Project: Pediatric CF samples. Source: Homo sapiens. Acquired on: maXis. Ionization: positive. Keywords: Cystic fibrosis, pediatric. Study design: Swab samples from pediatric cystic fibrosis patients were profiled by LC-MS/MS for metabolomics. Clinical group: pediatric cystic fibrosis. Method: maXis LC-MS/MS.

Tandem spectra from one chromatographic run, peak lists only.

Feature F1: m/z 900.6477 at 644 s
    101.0942 1104
    115.0727 1868
    117.0905 2377
    157.1208 2556
    159.1346 1285
    175.1312 7163
    186.1263 2054
    215.1470 2617
    233.1725 2329
    244.1623 2998
    270.7065 1472
    291.2188 1660
    309.2786 2502
    329.1870 1118
    407.3022 1151
    418.2945 1332
    445.2734 1225
    465.3376 1908
    476.3325 1165
    505.3340 2477
    513.3853 1259
    558.4150 1238
    621.4133 2629
    677.4448 1312
    679.4623 2283
    795.5357 1453
    890.1758 1171
    896.7323 2021
    897.6360 3186
    897.6805 3762
    897.7451 2081
    898.1740 3040
    898.6050 1573
    898.6663 3140
    899.1418 1653
    900.6466 10000

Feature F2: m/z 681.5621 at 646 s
    137.1322 222
    173.1320 209
    180.1064 226
    199.1758 238
    233.1536 210
    283.2587 299
    291.2063 198
    337.1049 3018
    338.1050 776
    365.1361 6421
    366.1359 1050
    367.1353 415
    368.1471 224
    401.2227 406
    678.4742 196
    679.5045 553
    679.5502 727
    681.5623 10000

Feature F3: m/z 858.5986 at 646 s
    99.0811 1877
    117.0900 1261
    157.1231 2482
    175.1306 1654
    206.1454 827
    215.0945 781
    226.9514 854
    235.0983 926
    244.1647 978
    249.1069 821
    291.2690 762
    309.2765 8120
    310.2812 1543
    335.2972 926
    337.2290 807
    349.1814 748
    349.2571 1143
    364.2403 1333
    365.1452 926
    423.2148 729
    427.2878 867
    441.3632 860
    485.3778 985
    513.3917 3171
    514.3945 2003
    557.4161 2404
    558.4322 1385
    755.0361 755
    854.6217 1918
    854.6729 1208
    855.5464 893
    855.6333 6284
    856.1208 5835
    856.3963 886
    856.6333 5938
    858.5937 10000

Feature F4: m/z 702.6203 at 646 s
    153.0895 355
    177.1101 536
    215.1506 331
    283.2632 512
    309.2783 10000
    310.2806 2229
    311.2894 1501
    323.2850 518
    337.1089 518
    338.3117 334
    341.2149 322
    365.1352 1490
    417.2212 742
    417.2476 522
    479.2502 438
    531.9839 316
    571.4485 310
    613.4142 316
    630.4811 301
    699.4902 1064
    699.5468 700
    700.4854 608
    700.5731 956

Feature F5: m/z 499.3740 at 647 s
    90.9760 672
    99.0416 751
    133.1038 1099
    143.0741 567
    147.1190 925
    148.1199 611
    150.0629 794
    159.1153 707
    169.0478 602
    170.9856 934
    201.0901 925
    215.1046 10000
    215.2180 864
    216.1059 969
    216.1481 515
    233.1120 768
    261.1264 847
    282.9152 681
    285.1448 986
    307.2538 593
    365.1359 1649
    375.1556 724
    430.3488 506
    441.2146 524
    457.2828 751
    484.4879 541
    497.2734 829
    497.4071 585
    499.3681 7905

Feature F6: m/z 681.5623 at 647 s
    283.2629 883
    337.1043 2993
    338.1040 437
    365.1348 8804
    366.1367 1689
    367.1357 457
    401.2282 625
    678.4784 279
    679.4926 413
    681.5634 10000

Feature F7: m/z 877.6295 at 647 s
    87.0551 970
    133.0882 908
    215.1468 1720
    217.1973 1482
    226.9486 1278
    235.1337 873
    247.1658 1313
    253.1617 891
    307.2593 873
    309.2803 10000
    310.2827 2769
    311.2877 1182
    330.6825 934
    335.2925 1631
    343.2474 891
    354.3154 1403
    361.7805 882
    362.2535 1288
    465.3712 997
    513.3956 3694
    514.3922 1438
    527.8447 934
    557.4188 4717
    560.4055 900
    619.3931 934
    690.5167 873
    713.6026 882
    862.6152 1085
    873.6115 2178
    874.1000 4180
    874.5848 2883
    874.6342 1984
    875.0884 1631
    875.6147 1825
    875.6549 2267
    877.6240 8784

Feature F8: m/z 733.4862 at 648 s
    121.0682 750
    145.1048 808
    175.1418 707
    195.1079 1190
    213.1517 707
    216.9255 772
    221.1163 1053
    233.1732 765
    234.0836 909
    244.1649 772
    255.1494 801
    277.1023 714
    279.0990 887
    291.1574 808
    295.2603 815
    297.0935 3074
    298.1000 1292
    307.2602 1133
    320.8554 779
    323.2544 895
    324.2544 743
    335.2131 866
    369.2273 902
    409.7772 801
    447.2305 786
    447.2752 1364
    453.3329 714
    457.3317 1010
    496.3117 693
    568.8654 729
    673.4589 1334
    679.4649 707
    730.5168 3967
    731.5275 3716
    731.6002 3015
    733.4871 10000

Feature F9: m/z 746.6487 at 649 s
    262.2505 1102
    263.2582 731
    309.2773 10000
    310.2807 1770
    311.2906 1223
    544.4970 321
    545.5110 457
    743.5059 526
    743.5533 495
    744.5040 490
    746.6519 712

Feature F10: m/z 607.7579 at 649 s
    115.0748 3086
    117.0906 5630
    157.1041 1254
    157.1202 1824
    175.1297 3518
    177.1204 1731
    186.1284 2124
    233.1704 2947
    255.1517 1160
    309.2227 1412
    313.1853 1198
    329.1939 1431
    331.2158 3928
    387.2524 1759
    389.2097 1394
    389.2490 6250
    445.2795 3789
    447.2872 10000
    448.2944 3264
    449.2931 1366
    487.3218 1974
    504.3202 1412
    505.3366 7324
    506.3341 1244
    507.3412 1459
    545.3514 1609
    557.0964 1188
    561.3523 1459
    563.3737 4976
    564.3657 1179
    603.4142 1292
    605.4807 3948

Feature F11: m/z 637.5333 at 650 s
    111.0854 579
    119.0784 346
    135.0800 382
    149.0941 346
    167.1061 322
    181.1552 350
    187.1512 302
    199.1727 599
    211.0936 342
    277.1767 342
    284.2621 358
    286.2669 310
    299.3121 322
    325.1979 2964
    326.1964 499
    327.2646 298
    337.1035 2139
    338.1107 390
    351.2138 294
    359.2309 294
    365.1357 426
    366.1482 302
    369.2052 390
    370.2478 519
    377.2848 386
    393.3425 366
    485.3544 302
    578.3866 306
    627.4105 338
    634.4410 358
    634.5093 322
    634.5894 298
    635.4431 965
    635.5162 1210
    635.5693 684
    637.5367 10000

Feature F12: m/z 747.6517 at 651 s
    262.2526 431
    263.2589 749
    309.2773 10000
    310.2812 1738
    311.2897 747
    564.5166 371
    725.8251 346
    744.5162 385
    745.1917 421
    745.5184 701

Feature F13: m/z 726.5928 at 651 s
    117.0951 283
    147.0817 214
    177.1639 246
    207.1382 249
    233.1744 410
    237.0864 188
    244.1611 191
    283.2688 447
    284.2660 1045
    285.2307 216
    285.2731 200
    297.0950 283
    342.2275 189
    351.2265 310
    353.1612 206
    377.2371 205
    380.2351 230
    397.3866 275
    409.2638 436
    411.3475 219
    438.2752 231
    448.3020 435
    467.8125 455
    472.3059 194
    496.8251 261
    505.3345 631
    553.3657 224
    563.3705 252
    583.8815 239
    621.4116 427
    622.4108 275
    679.4608 191
    723.5682 543
    724.5706 303
    724.6251 294
    726.5909 10000

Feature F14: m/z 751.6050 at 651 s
    96.0885 214
    103.1281 164
    117.0886 166
    119.0842 194
    133.0992 175
    177.1077 231
    195.1080 177
    207.1310 170
    211.1435 157
    227.0915 178
    239.1524 164
    262.1961 175
    283.0656 184
    283.1744 200
    309.2781 818
    309.3232 161
    310.2799 1379
    311.2926 1002
    312.2940 254
    327.1981 182
    355.3468 182
    371.2477 170
    398.2498 159
    425.2547 157
    429.2876 159
    466.3376 164
    472.3157 164
    534.4153 171
    747.5139 164
    747.5870 298
    748.5355 413
    748.6624 230
    749.5389 820
    749.6029 523
    749.6710 272
    751.6058 10000

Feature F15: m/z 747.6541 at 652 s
    177.1108 382
    309.2766 10000
    310.2838 2318
    311.2943 983
    337.1010 329
    398.3787 320
    744.8423 498
    745.5112 515
    745.5692 400

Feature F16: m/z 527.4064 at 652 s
    79.0513 306
    83.0964 400
    107.0900 396
    135.0815 343
    135.1152 465
    136.1094 327
    145.1021 784
    201.1254 347
    243.1344 10000
    244.1376 1318
    245.1637 351
    254.0457 359
    259.1758 314
    525.4097 771
    527.4011 7500

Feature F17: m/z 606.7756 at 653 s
    115.0774 2319
    117.0914 5327
    157.1211 4680
    175.1350 4297
    186.1243 1508
    215.1401 1646
    215.1653 2761
    233.1735 5879
    234.1811 1442
    262.2463 1174
    273.1827 2036
    291.2131 1478
    319.1859 1935
    320.1881 3188
    331.2050 1804
    380.2469 2108
    389.2497 8657
    390.2548 3152
    438.2867 1957
    438.7896 1464
    445.2683 1688
    447.2899 10000
    448.3029 2435
    467.3058 2211
    487.3227 1703
    505.3335 8262
    545.3624 1747
    561.3568 3225
    563.3768 5151
    565.3760 1261
    603.4053 1992
    603.4550 4080
    604.4574 3523

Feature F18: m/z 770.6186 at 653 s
    100.1143 411
    111.1175 457
    127.0729 382
    151.1245 623
    158.9644 461
    167.1093 449
    191.1035 478
    191.1922 365
    203.1749 382
    223.1752 419
    234.1706 353
    283.2625 1461
    284.2642 627
    325.0920 552
    326.0898 424
    337.1009 515
    365.1364 403
    374.1639 378
    377.2296 461
    395.3543 361
    416.2599 419
    430.3709 432
    439.3392 602
    446.2340 436
    511.3284 365
    583.4892 365
    622.4324 357
    635.4960 374
    643.4334 943
    702.5956 382
    745.2146 399
    766.5734 640
    767.5955 4038
    768.5010 365
    768.6053 4049
    770.6182 10000

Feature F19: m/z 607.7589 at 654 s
    108.0853 1592
    117.0906 5298
    157.1215 3818
    175.1325 4329
    186.1229 2438
    233.1738 8481
    251.1817 1375
    291.2163 2588
    301.2066 1710
    309.2266 1425
    313.1949 2725
    337.1068 1449
    380.7534 1654
    387.2365 3167
    389.2492 7363
    390.2522 2021
    391.2535 1567
    409.2690 4578
    438.2905 2488
    445.2781 2189
    447.2918 9028
    448.2909 1617
    467.3104 1859
    467.8086 1879
    496.3335 2233
    496.8403 1879
    505.3312 10000
    506.3377 2195
    525.8535 1617
    561.3633 1536
    563.3833 4417
    564.3696 1816
    605.4857 1710

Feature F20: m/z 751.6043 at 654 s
    107.0826 139
    109.1038 149
    161.1235 140
    170.0929 140
    173.1309 191
    177.0910 150
    177.1136 132
    181.1043 149
    181.1360 135
    209.1170 132
    221.0837 126
    221.1559 246
    227.1970 215
    243.2826 132
    257.2255 137
    303.1552 150
    309.2780 732
    310.2818 925
    311.2917 1263
    312.2950 295
    316.2088 152
    325.1759 139
    327.1967 163
    336.2978 175
    376.2185 147
    412.3590 126
    469.2899 199
    676.5115 129
    747.6025 154
    747.6694 161
    748.5264 414
    748.6539 126
    749.4525 133
    749.5289 255
    749.6097 468
    751.6031 10000

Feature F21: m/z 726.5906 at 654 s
    215.1542 349
    253.1814 201
    263.2397 203
    283.2573 469
    284.2654 509
    294.1341 259
    309.2298 194
    342.2115 207
    365.1286 207
    380.2440 360
    389.2483 278
    397.3706 214
    407.3755 221
    409.2631 217
    411.3607 362
    413.2618 260
    438.7814 280
    443.2541 217
    447.2927 453
    448.2903 219
    467.3028 530
    467.8163 522
    473.3633 196
    496.8377 247
    505.3383 270
    524.8394 221
    584.3986 214
    603.4418 191
    621.4230 329
    657.4755 230
    679.4541 259
    681.4568 255
    692.6013 193
    723.5838 866
    724.5892 652
    726.5938 10000

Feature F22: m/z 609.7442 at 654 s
    115.0765 2350
    117.0904 4043
    157.1199 1543
    175.1311 3665
    176.1339 1627
    197.1131 1764
    233.1735 2500
    267.1614 927
    273.1822 1585
    291.2161 1095
    302.1995 1041
    313.1982 4085
    322.2051 916
    331.2080 2279
    342.2140 993
    351.2229 999
    380.2488 1376
    380.7502 1184
    389.2472 6064
    390.2543 981
    409.2644 1908
    438.2864 2752
    447.2905 4642
    448.2924 1412
    467.3027 1849
    503.3199 969
    505.3332 4707
    506.3354 1388
    545.3619 927
    563.3762 4512
    564.3699 2082
    607.4673 2314
    609.7424 10000

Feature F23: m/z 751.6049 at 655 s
    85.0608 238
    125.0927 132
    185.1322 147
    234.1140 148
    237.1093 136
    241.1905 129
    252.1965 164
    254.2217 189
    263.2126 167
    283.1748 220
    283.2631 183
    292.2659 139
    309.2762 1221
    310.2814 1072
    311.2914 590
    312.2987 220
    353.3051 188
    355.3246 131
    370.2386 134
    388.3048 177
    403.2905 155
    439.2405 172
    441.2989 167
    465.3302 266
    465.4162 141
    469.2954 191
    499.3819 148
    701.4722 163
    735.5546 131
    747.5754 142
    748.5463 199
    748.6474 144
    749.5121 161
    749.5660 213
    749.6071 386
    751.6031 10000

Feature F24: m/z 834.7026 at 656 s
    121.0988 343
    183.2078 586
    207.1348 331
    291.2068 355
    309.2779 10000
    310.2797 3003
    349.2480 362
    397.3307 454
    652.5877 415
    764.5695 1941
    765.5653 607
    830.5704 676
    831.5825 1066
    832.5814 899
    834.7051 2437

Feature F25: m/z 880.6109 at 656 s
    108.0844 1176
    117.0900 2131
    147.0880 928
    149.0976 1017
    175.1315 1371
    177.1125 1494
    203.1282 999
    223.1339 1176
    227.1965 1008
    228.1639 972
    273.2133 999
    291.2169 1212
    305.1849 990
    309.2781 10000
    310.2788 1786
    337.1030 1220
    353.3077 972
    364.2572 1202
    465.3372 1663
    487.3289 1158
    496.3275 1043
    513.3873 2688
    514.3951 1459
    557.4095 2211
    558.4261 2494
    847.6423 1035
    848.0499 1123
    876.6024 1371
    876.7107 1865
    877.5672 1636
    877.6280 4783
    878.1331 6216
    878.5337 1025
    878.6447 4209
    878.7256 2581
    880.6082 6392

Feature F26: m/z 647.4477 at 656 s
    85.0997 337
    107.0849 300
    150.1939 370
    158.9620 344
    165.0807 377
    183.0952 430
    197.1188 400
    207.1369 424
    213.0779 1444
    214.0787 330
    227.1979 534
    233.0749 340
    234.0813 537
    281.3175 367
    283.2600 530
    290.1711 323
    292.2191 313
    298.2935 390
    309.2782 447
    333.2114 317
    337.1015 10000
    338.1044 610
    361.2351 530
    364.2201 397
    389.2269 901
    423.1969 627
    491.3563 357
    515.4094 380
    535.3257 2542
    601.4398 387
    607.4562 327
    644.4583 697
    645.4820 1962
    647.4482 8691

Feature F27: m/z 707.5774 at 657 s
    123.0811 157
    149.0989 175
    153.0878 181
    163.1128 161
    165.1257 163
    177.1170 206
    209.1143 163
    227.1988 152
    233.1645 188
    271.2206 231
    272.2674 152
    273.1773 204
    283.2621 288
    309.2797 650
    310.2815 512
    311.2949 812
    312.2949 434
    365.1352 5044
    366.1432 784
    643.4397 157
    704.5090 263
    704.6323 190
    705.5612 418
    707.5773 10000

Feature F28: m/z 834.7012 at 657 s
    89.0596 307
    133.0848 1001
    177.1175 330
    267.1560 317
    283.2577 542
    309.2762 10000
    310.2769 1063
    557.4187 569
    764.5691 2208
    765.5616 1328
    770.5382 331
    830.5781 740
    831.5719 1398
    832.5734 652
    832.6729 386
    834.7035 1924

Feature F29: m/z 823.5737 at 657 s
    137.1078 1046
    239.1422 1028
    281.2587 1019
    283.2610 6587
    284.2680 2129
    293.1414 1201
    329.2339 1001
    352.1718 3330
    363.2425 1155
    365.1364 7324
    366.1285 1410
    373.2531 1401
    389.2438 1356
    444.7982 1256
    464.3020 1165
    483.3800 2883
    513.3930 4385
    514.4032 2111
    515.4092 1155
    516.3063 1074
    534.3383 1010
    557.4213 1683
    576.4227 1702
    634.4448 1338
    753.5605 1019
    764.5623 2129
    765.5924 1238
    766.5582 1192
    819.6337 1602
    819.7127 1010
    820.6100 2949
    820.6847 1183
    821.1033 2329
    821.6145 3030
    822.0412 1083
    823.5707 10000

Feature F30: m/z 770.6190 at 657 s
    113.1339 462
    126.0724 554
    139.0739 457
    158.9662 484
    161.0925 532
    167.1089 543
    189.1220 505
    203.1766 462
    208.0296 522
    223.0934 570
    227.2013 844
    234.2278 656
    261.1057 532
    262.2471 758
    275.1603 639
    279.1837 495
    280.2806 538
    283.2574 1548
    284.2658 779
    309.2837 951
    337.1056 592
    338.1015 667
    445.3181 532
    485.2982 543
    487.3043 505
    507.3944 478
    513.3582 639
    635.5689 527
    696.5056 564
    701.5045 505
    731.5688 548
    766.5790 1005
    767.4971 570
    767.6027 3941
    768.6131 2156
    770.6140 10000

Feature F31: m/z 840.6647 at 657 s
    135.1250 803
    149.0967 1593
    166.0921 652
    175.1329 828
    221.1332 740
    227.2004 10000
    228.2082 903
    239.1561 702
    250.9957 759
    271.2259 828
    283.2586 3562
    309.2793 1097
    310.2787 2251
    311.2797 753
    339.2974 746
    346.1588 721
    359.2769 809
    365.1435 909
    370.1865 746
    445.2482 934
    472.3250 721
    496.8342 715
    501.3937 771
    513.3966 746
    527.4097 1016
    557.4233 797
    637.4616 665
    679.3474 646
    762.6125 652
    784.5873 640
    836.6990 640
    837.6397 2037
    838.6191 1122
    838.6857 1335
    839.0734 1768
    840.6612 7354

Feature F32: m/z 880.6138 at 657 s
    87.0458 1853
    117.0902 668
    175.0970 825
    175.1318 2747
    176.0913 813
    176.1404 674
    215.1632 656
    249.1120 945
    291.1979 693
    293.1363 857
    309.2794 8223
    310.2800 927
    320.7352 656
    323.2128 693
    337.2387 813
    372.2373 656
    414.3643 656
    435.2973 1077
    455.3015 851
    513.4009 1379
    514.4005 958
    539.4042 2262
    540.4030 825
    541.3962 693
    557.4130 1953
    560.4269 863
    579.3519 712
    680.6432 643
    697.0103 825
    764.5374 718
    876.5909 643
    877.6445 3950
    878.1431 4468
    878.6431 4707
    878.7362 2893
    880.6064 10000

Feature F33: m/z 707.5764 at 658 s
    149.0948 242
    211.0975 175
    227.2006 188
    243.0968 219
    262.2545 162
    283.2689 175
    309.2787 723
    310.2807 822
    311.2943 2069
    312.2983 368
    365.1335 5337
    366.1371 1027
    367.1451 235
    425.2316 207
    425.2999 198
    704.5036 329
    705.4644 181
    705.5197 359
    705.5515 501
    707.5770 10000

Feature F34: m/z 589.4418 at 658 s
    95.0754 306
    145.0984 322
    155.0984 400
    243.2066 312
    283.2592 813
    305.1712 10000
    306.1768 1844
    331.2154 303
    333.1936 657
    587.4046 530
    587.5488 865
    589.4421 2856

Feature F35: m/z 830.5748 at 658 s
    149.0970 494
    217.1936 547
    283.2631 710
    291.2666 863
    295.1139 767
    307.1908 537
    309.2753 5259
    310.2856 969
    315.1551 532
    334.1676 739
    352.1689 566
    353.3089 532
    445.2025 508
    470.3221 556
    481.2594 580
    513.3956 657
    523.3750 537
    549.4276 811
    629.4584 892
    634.5746 887
    669.5725 537
    763.5629 638
    764.5618 7295
    765.5673 2939
    766.5927 676
    770.5429 518
    771.5342 691
    784.2436 547
    826.5671 513
    826.7153 513
    827.0585 873
    827.5791 901
    827.6306 935
    828.5838 1170
    828.6453 1305
    830.5706 10000

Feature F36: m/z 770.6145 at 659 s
    149.0897 345
    189.0915 451
    216.9235 345
    219.2090 432
    227.1978 590
    233.0763 471
    237.0782 404
    247.2378 428
    250.8026 432
    251.0962 404
    257.1856 404
    263.2576 436
    283.2631 729
    284.2637 943
    285.2753 578
    295.2345 353
    295.2939 357
    308.0852 448
    309.2793 495
    319.1839 353
    325.0856 610
    337.1112 412
    381.1505 357
    395.3635 610
    411.2862 388
    411.4016 570
    437.2315 360
    474.2914 388
    531.4109 495
    607.4877 349
    766.5589 986
    767.2310 372
    767.5053 566
    767.5950 4327
    768.6147 2187
    770.6191 10000

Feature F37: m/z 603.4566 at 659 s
    117.0908 405
    175.1300 596
    227.1962 594
    313.1929 369
    317.1751 2052
    318.1848 506
    319.1846 10000
    320.1887 1445
    365.1326 805
    365.2683 317
    389.2464 784
    391.2601 356
    397.3811 310
    412.3590 361
    447.2946 872
    505.3242 1128
    533.3943 382
    563.3862 364
    564.3470 315
    601.4442 1685
    603.4597 5127

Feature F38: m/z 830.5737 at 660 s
    109.1055 1109
    131.1058 728
    133.0886 721
    191.1079 776
    265.2548 742
    283.2630 1920
    292.2382 769
    293.1327 1151
    295.1193 984
    309.2767 5078
    310.2808 686
    311.2131 783
    313.2029 659
    317.1733 956
    321.1456 714
    335.1881 659
    352.1780 818
    357.1768 721
    413.3892 1068
    431.3033 659
    491.3447 776
    514.3234 672
    549.4375 700
    652.5782 845
    764.5579 8677
    765.5685 3396
    766.5631 950
    770.5410 915
    826.5739 1102
    827.0392 839
    827.4207 659
    827.5641 1885
    827.6511 1740
    828.5566 2556
    828.6125 1794
    830.5715 10000

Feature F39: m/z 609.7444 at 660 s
    95.0826 1045
    117.0892 1091
    175.1313 1228
    211.0914 2283
    227.2315 981
    291.2185 1915
    309.2783 1265
    329.2019 2759
    331.1987 1109
    340.7348 1100
    365.1401 1246
    380.2407 2255
    389.2476 4446
    409.2458 1109
    409.2783 981
    424.3581 1246
    429.2826 1036
    438.2838 1659
    447.2969 3960
    467.3074 1576
    467.8124 1824
    505.3366 3364
    516.3608 1356
    563.3622 1870
    564.3682 1265
    578.4482 1366
    606.5046 999
    607.4291 2612
    607.4691 7700
    607.5140 1421
    609.7397 10000

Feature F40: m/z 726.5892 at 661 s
    123.0437 176
    141.0903 171
    176.1160 185
    205.1004 180
    213.1614 171
    251.1998 190
    255.1429 193
    268.1570 232
    269.1005 180
    283.2558 232
    284.2611 496
    297.0916 221
    329.1565 197
    380.2457 302
    382.2252 194
    415.3178 171
    424.2682 277
    438.7699 285
    439.2884 188
    445.2538 291
    469.2911 267
    471.3025 176
    496.3186 252
    500.3515 183
    503.3111 211
    505.3396 194
    512.3514 183
    526.3435 315
    563.3372 244
    563.3681 204
    623.4254 171
    679.4703 283
    680.4798 233
    723.5707 1958
    724.5743 1114
    726.5924 10000
